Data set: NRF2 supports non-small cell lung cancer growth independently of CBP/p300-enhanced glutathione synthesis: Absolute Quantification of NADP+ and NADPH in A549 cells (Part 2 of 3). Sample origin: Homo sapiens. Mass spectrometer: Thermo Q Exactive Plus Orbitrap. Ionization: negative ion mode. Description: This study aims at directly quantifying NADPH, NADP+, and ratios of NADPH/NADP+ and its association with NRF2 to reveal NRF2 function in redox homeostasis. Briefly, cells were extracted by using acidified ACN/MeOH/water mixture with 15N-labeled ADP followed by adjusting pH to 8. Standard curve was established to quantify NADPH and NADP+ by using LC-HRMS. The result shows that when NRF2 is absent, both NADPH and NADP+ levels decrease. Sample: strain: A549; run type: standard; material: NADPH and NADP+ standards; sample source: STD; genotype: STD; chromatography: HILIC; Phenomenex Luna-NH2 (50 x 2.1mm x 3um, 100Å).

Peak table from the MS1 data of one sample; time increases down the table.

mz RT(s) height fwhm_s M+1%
236.105 133 3.0e4 5 -
132.982 133 1.3e6 2 -
441.018 133 6.9e4 7 -
361.012 133 5.8e4 23 -
574.969 133 3.7e4 17 -
224.120 133 3.5e4 2 -
311.902 133 2.8e4 3 -
142.996 133 2.6e4 7 -
94.981 133 1.1e6 5 -
76.970 133 3.3e5 2 -
364.239 133 3.5e4 9 -
159.015 133 3.2e4 24 -
60.993 133 2.9e4 7 -
299.024 134 3.8e4 3 -
149.046 134 3.3e4 11 -
175.047 134 2.9e4 13 -
141.000 134 2.7e4 5 -
216.969 134 5.1e4 5 -
186.114 134 4.2e4 6 -
74.033 134 2.6e4 7 -
62.986 134 2.8e4 5 -
132.982 135 1.2e6 17 -
135.971 135 7.3e5 2 -
284.031 135 4.8e4 18 -
383.014 135 3.0e4 6 -
61.021 135 9.1e4 9 -
175.000 135 4.9e4 3 -
98.025 135 2.9e4 7 -
416.980 135 3.1e4 3 -
155.947 136 1.1e6 5 -
509.313 136 3.6e4 35 -
336.898 136 3.2e4 7 -
199.007 136 2.8e4 14 -
76.970 136 3.1e5 2 -
299.013 136 6.1e4 11 -
174.985 136 5.2e4 11 -
216.936 136 3.3e4 8 -
119.035 136 5.8e4 5 -
143.108 136 2.9e4 9 -
285.047 136 2.8e4 7 -
157.036 137 8.5e4 13 -
202.978 137 8.1e4 12 -
217.995 137 4.9e4 14 -
217.038 137 4.3e4 3 -
525.344 137 4.1e4 18 -
494.302 137 3.9e4 14 -
238.990 137 3.8e4 16 -
603.961 137 3.0e4 7 -
235.922 137 2.8e4 4 -
641.955 137 2.7e4 5 -
82.003 137 2.6e4 3 -
135.971 137 6.7e5 2 -
141.012 137 3.5e5 6 -
498.315 137 4.1e4 15 -
223.029 137 3.7e4 10 -
157.054 137 3.6e4 6 -
154.037 137 3.4e4 8 -
559.951 137 3.2e4 7 -
216.954 137 3.1e4 5 -
202.980 137 6.2e4 4 -
236.105 137 2.7e4 4 -
137.987 137 2.6e4 4 -
155.947 138 1.1e6 5 -
217.049 138 5.0e4 4 -
221.155 138 3.0e4 17 -
175.043 138 1.2e6 37 -
61.020 138 7.0e4 3 -
216.973 138 3.5e4 4 -
208.065 138 3.0e4 7 -
163.040 138 2.7e4 3 -
76.970 139 3.2e5 2 -
65.015 139 1.0e6 4 -
247.041 139 4.3e4 17 -
126.997 139 3.7e4 6 -
416.980 139 3.1e4 2 -
135.971 139 6.7e5 8 -
136.937 139 3.6e5 4 -
61.021 139 6.8e4 3 -
236.166 139 3.2e4 52 -
216.935 139 2.8e4 21 -
65.015 140 8.0e5 3 -
194.982 140 3.1e4 26 -
390.255 140 2.7e4 8 -
94.981 140 9.7e5 4 -
217.033 140 5.3e4 3 -
207.030 140 3.2e4 5 -
406.986 140 2.9e4 4 -
242.166 140 2.8e4 5 -
216.980 140 5.9e4 3 -
165.056 140 4.2e4 11 -
189.975 140 3.6e4 2 -
76.970 141 3.4e5 2 -
236.185 141 4.1e4 3 -
539.323 141 3.4e4 11 -
527.323 141 2.9e4 31 -
185.082 141 2.6e4 3 -
65.015 142 8.7e5 3 -
76.970 142 3.3e5 4 -
122.033 142 2.9e4 13 -
285.026 142 4.0e4 2 -
224.120 142 2.8e4 4 -
156.998 142 4.6e4 6 -
172.098 143 7.6e4 4 -
216.973 143 4.3e4 2 -
136.937 143 3.0e5 4 -
126.997 143 3.1e4 2 -
210.008 143 2.6e4 21 -
94.981 143 1.0e6 3 -
202.978 143 6.1e4 5 -
96.977 144 4.1e5 19 -
141.013 144 3.3e5 4 -
186.114 144 2.9e4 49 -
155.947 144 1.2e6 4 -
416.980 144 2.7e4 11 -
217.034 145 4.0e4 9 -
512.331 145 6.8e4 45 -
130.088 145 3.2e4 35 -
435.276 145 2.8e4 22 -
141.012 145 3.5e5 12 -
172.081 145 1.8e5 5 -
216.973 146 4.1e4 2 -
149.011 146 2.7e4 5 -
155.947 146 1.3e6 2 -
65.015 146 1.0e6 4 -
96.977 146 4.4e5 2 -
141.012 146 3.2e5 5 -
138.934 146 3.5e4 18 -
157.994 146 3.1e4 29 -
154.037 146 2.7e4 9 -
98.025 146 2.7e4 6 -
216.983 147 8.9e4 11 -
174.985 147 3.9e4 5 -
94.981 147 1.0e6 5 -
132.996 147 2.8e4 29 -
135.971 147 6.1e5 4 -
78.966 147 1.0e5 29 -
133.051 147 6.3e4 29 -
464.015 147 5.4e4 38 -
141.012 148 4.0e5 4 -
511.329 148 2.4e5 85 -
172.950 148 6.6e4 11 -
126.997 148 3.7e4 5 -
176.949 148 3.7e4 17 -
217.108 148 2.7e4 16 -
62.986 148 2.8e4 3 -
514.303 148 2.7e4 9 -
141.030 148 5.6e4 20 -
137.036 148 3.7e4 12 -
248.997 148 2.6e4 6 -
76.970 149 3.2e5 3 -
173.962 149 3.3e4 19 -
188.952 149 2.9e4 22 -
155.947 149 1.3e6 3 -
172.100 149 3.8e4 5 -
385.002 149 2.9e4 3 -
151.040 149 2.6e4 3 -
149.046 149 4.1e4 11 -
216.970 149 3.7e4 6 -
118.030 149 3.0e4 20 -
96.977 150 5.2e5 3 -
217.050 150 3.1e4 7 -
94.981 150 1.0e6 3 -
98.972 150 1.7e5 26 -
497.313 150 1.3e5 83 -
433.297 150 9.7e4 60 -
202.979 150 4.6e4 6 -
97.976 150 3.4e4 26 -
175.043 150 1.2e6 8 -
65.015 150 7.8e5 4 -
802.951 150 3.5e4 9 -
622.005 150 3.0e4 11 -
232.967 150 2.8e4 2 -
155.947 151 1.3e6 2 -
468.286 151 5.1e4 42 -
217.995 151 3.3e4 16 -
808.969 151 3.0e4 8 -
253.075 151 2.9e4 7 -
143.108 151 3.1e4 37 -
136.937 151 3.8e5 34 -
76.970 151 3.3e5 1 -
202.978 151 4.9e4 6 -
126.997 151 3.4e4 4 -
223.029 151 2.9e4 6 -
141.012 151 3.4e5 11 -
172.082 151 1.6e5 7 -
172.951 151 6.8e4 5 -
216.980 151 4.7e4 6 -
65.015 152 6.6e5 2 -
330.999 152 2.8e4 15 -
703.005 152 2.7e4 35 -
80.965 152 4.2e4 24 -
209.155 152 3.2e4 41 -
60.020 153 6.0e4 6 -
172.965 153 5.6e4 6 -
225.024 153 2.9e4 19 -
94.981 153 1.0e6 2 -
96.977 153 4.9e5 3 -
574.994 153 3.0e4 6 -
132.982 153 7.9e5 42 -
172.081 153 1.9e5 15 -
172.950 153 6.9e4 8 -
144.046 153 6.2e4 56 -
202.978 153 5.0e4 6 -
603.961 153 2.6e4 8 -
61.021 154 8.3e4 3 -
217.030 154 3.5e4 8 -
236.105 154 3.1e4 15 -
135.971 154 5.5e5 4 -
99.007 154 2.9e5 12 -
175.043 155 1.3e6 9 -
94.981 155 9.9e5 2 -
65.015 155 6.6e5 8 -
288.909 155 5.5e4 16 -
202.998 155 4.2e4 17 -
174.059 155 3.0e4 10 -
157.994 155 2.6e4 12 -
155.947 155 1.5e6 3 -
76.970 155 3.5e5 7 -
143.072 155 3.7e4 7 -
606.987 155 3.4e4 7 -
286.104 155 2.6e4 3 -
216.972 155 3.6e4 17 -
577.949 155 2.7e4 5 -
94.981 156 9.9e5 2 -
155.947 157 1.5e6 3 -
94.981 157 1.0e6 3 -
83.025 157 3.1e5 37 -
141.033 157 3.5e4 22 -
154.037 157 2.7e4 11 -
126.997 158 3.6e4 10 -
299.013 158 3.5e4 8 -
99.007 158 2.7e5 2 -
172.965 158 7.2e4 9 -
216.976 158 3.2e4 2 -
135.971 159 5.2e5 1 -
141.013 159 3.6e5 2 -
627.019 159 5.8e4 15 -
216.980 159 4.7e4 8 -
514.303 159 2.7e4 4 -
77.970 160 2.8e4 19 -
155.947 160 1.5e6 2 -
60.020 160 6.2e4 3 -
135.971 160 4.7e5 2 -
485.313 161 8.6e4 50 -
419.281 161 5.9e4 51 -
306.026 161 2.6e4 12 -
94.981 161 1.0e6 4 -
76.970 161 3.4e5 3 -
142.996 161 3.9e4 12 -
174.985 161 3.3e4 23 -
554.371 162 3.8e4 19 -
75.009 162 2.8e4 37 -
434.299 162 2.7e4 8 -
578.992 162 2.6e4 2 -
155.947 162 1.5e6 3 -
65.015 162 5.2e5 8 -
96.977 162 4.0e5 2 -
141.024 162 2.6e5 4 -
157.065 162 5.0e4 9 -
217.027 163 4.0e4 5 -
126.997 163 3.1e4 10 -
253.075 163 2.6e4 16 -
73.030 163 5.2e5 35 -
141.012 163 3.4e5 23 -
286.912 163 1.0e5 89 -
172.950 163 7.8e4 16 -
467.302 163 3.1e4 12 -
135.971 164 5.0e5 8 -
96.977 164 3.5e5 8 -
114.056 164 2.7e4 28 -
94.981 165 1.0e6 3 -
216.979 165 4.6e4 4 -
172.966 165 6.4e4 10 -
138.934 165 3.1e4 4 -
60.020 165 4.2e4 3 -
221.155 166 2.7e4 11 -
141.013 166 3.8e5 7 -
172.947 167 3.5e4 6 -
190.949 167 2.7e4 10 -
76.970 168 3.6e5 2 -
94.981 168 9.9e5 2 -
613.003 168 2.6e4 3 -
175.043 168 1.3e6 11 -
65.015 168 4.9e5 8 -
407.281 168 1.1e5 53 -
216.980 168 3.7e4 4 -
115.004 168 3.0e5 9 -
61.021 169 8.1e4 2 -
172.969 169 2.6e4 3 -
232.967 170 2.9e4 50 -
202.997 170 3.2e4 6 -
285.047 171 3.9e4 36 -
217.027 171 3.6e4 20 -
68.996 171 1.7e5 56 -
427.018 171 5.2e4 2 -
202.978 171 3.4e4 2 -
299.014 171 2.7e4 5 -
155.002 172 3.2e5 4 -
99.007 172 2.7e5 8 -
73.030 172 4.9e5 4 -
115.004 172 3.4e5 3 -
154.942 172 1.2e5 9 -
94.030 172 2.8e4 48 -
313.931 173 5.7e4 44 -
141.033 173 3.8e4 17 -
217.036 173 3.3e4 13 -
568.977 173 8.3e4 54 -
202.978 173 3.4e4 5 -
732.984 173 3.2e4 22 -
368.977 173 2.9e4 23 -
117.929 173 2.6e4 2 -
546.019 174 2.8e4 21 -
156.057 174 1.5e6 6 -
175.043 174 1.1e6 4 -
115.004 174 3.2e5 3 -
195.051 174 1.1e5 78 -
202.998 174 3.1e4 4 -
223.029 174 2.8e4 5 -
217.995 175 2.7e4 4 -
94.981 175 1.1e6 3 -
83.025 175 2.8e5 46 -
179.056 175 1.1e5 80 -
117.020 175 3.0e5 13 -
96.977 176 2.9e5 1 -
76.970 176 3.5e5 6 -
141.012 176 3.5e5 5 -
71.014 176 2.0e5 15 -
96.977 177 3.0e5 12 -
94.981 177 1.1e6 11 -
115.004 177 3.4e5 3 -
172.081 177 1.0e5 13 -
126.997 177 3.4e4 7 -
158.941 177 2.6e4 32 -
175.043 178 1.1e6 3 -
73.030 178 5.2e5 7 -
65.015 178 3.8e5 6 -
202.978 178 3.4e4 2 -
527.324 178 2.6e4 2 -
650.981 178 6.3e4 36 -
467.302 178 2.7e4 9 -
172.096 179 9.0e4 25 -
60.020 179 4.9e4 4 -
172.099 179 3.5e4 4 -
216.980 179 3.4e4 7 -
202.998 179 2.9e4 3 -
172.965 179 7.6e4 8 -
156.057 179 1.3e6 4 -
236.105 179 2.8e4 31 -
492.991 180 4.3e4 46 -
126.997 180 2.8e4 2 -
73.030 180 5.3e5 1 -
135.971 181 3.8e5 4 -
155.035 181 2.6e4 5 -
73.030 181 5.0e5 2 -
216.983 181 3.9e4 16 -
329.031 181 3.5e4 6 -
172.098 181 3.3e4 10 -
117.020 182 3.6e5 5 -
554.371 182 3.0e4 9 -
65.015 182 3.0e5 7 -
172.082 182 9.5e4 8 -
328.985 182 7.4e4 77 -
202.978 182 3.1e4 5 -
156.057 182 1.2e6 4 -
141.012 182 3.8e5 11 -
172.951 182 8.4e4 9 -
174.985 182 2.8e4 13 -
245.103 183 2.9e4 10 -
204.971 183 2.6e4 42 -
115.004 183 3.7e5 5 -
133.015 184 5.8e5 10 -
76.970 184 3.5e5 9 -
135.971 184 3.0e5 22 -
172.965 184 7.1e4 14 -
345.016 184 7.1e4 71 -
202.030 184 4.1e4 4 -
202.998 184 2.8e4 2 -
175.043 184 1.2e6 4 -
117.020 184 6.2e5 3 -
141.013 184 3.2e5 5 -
85.030 184 2.5e5 6 -
539.323 185 2.8e4 23 -
200.953 185 2.7e4 4 -
217.072 185 4.5e4 14 -
141.012 186 3.4e5 17 -
172.951 186 7.4e4 3 -
201.077 186 4.7e4 10 -
203.093 186 4.1e4 11 -
126.997 186 3.2e4 34 -
155.035 186 3.0e4 3 -
202.978 186 2.8e4 19 -
171.139 186 2.6e4 32 -
175.043 186 1.1e6 5 -
129.020 186 7.9e5 6 -
85.030 186 3.1e5 2 -
219.087 186 2.7e4 6 -
133.015 186 1.1e6 3 -
74.033 186 3.2e4 21 -
205.072 187 5.5e4 7 -
243.124 187 3.7e4 5 -
